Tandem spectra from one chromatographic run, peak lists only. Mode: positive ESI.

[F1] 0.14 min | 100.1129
strong (>30%): 55.055 83.083 100.109
weak (<5%): 53.039

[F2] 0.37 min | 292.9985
strong (>30%): 112.896
medium (5-30%): 136.940 292.996

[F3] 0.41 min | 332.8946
strong (>30%): 136.941 234.918 332.895

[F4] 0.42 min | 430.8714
strong (>30%): 136.940 234.917 332.894
medium (5-30%): 430.869

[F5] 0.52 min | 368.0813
strong (>30%): 164.959 236.033 278.007 322.000
medium (5-30%): 92.051 122.061 152.070 184.043 205.989 234.014 263.991 264.993 266.005 280.021 286.056 307.982 324.008 335.113

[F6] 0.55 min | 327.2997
strong (>30%): 98.985 100.113 174.992 251.001 327.300
medium (5-30%): 83.087 152.059 155.082 215.023 228.200 233.034 251.051 267.076 310.169
weak (<5%): 99.005 153.072 267.114 267.161

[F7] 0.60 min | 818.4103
strong (>30%): 415.212 432.239
medium (5-30%): 119.086 387.181 404.205 818.405
weak (<5%): 267.125 281.141

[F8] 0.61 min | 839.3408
strong (>30%): 453.167
medium (5-30%): 425.135 839.339

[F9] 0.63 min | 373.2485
strong (>30%): 88.112 201.053 286.141
medium (5-30%): 59.063 373.244
weak (<5%): 135.042

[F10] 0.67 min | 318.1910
strong (>30%): 113.061 301.169 318.193
medium (5-30%): 55.020 191.141 197.954 237.152 258.160 301.153
weak (<5%): 132.096 133.098 269.167

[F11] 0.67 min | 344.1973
strong (>30%): 327.009 327.079 344.198
medium (5-30%): 59.062 85.030 98.985 174.991 201.056 215.023 251.003 285.208 286.145
weak (<5%): 151.054 152.061 233.036 251.049 291.226 309.244

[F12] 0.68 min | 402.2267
strong (>30%): 88.077 88.114
medium (5-30%): 100.118 265.107 385.230
weak (<5%): 214.957

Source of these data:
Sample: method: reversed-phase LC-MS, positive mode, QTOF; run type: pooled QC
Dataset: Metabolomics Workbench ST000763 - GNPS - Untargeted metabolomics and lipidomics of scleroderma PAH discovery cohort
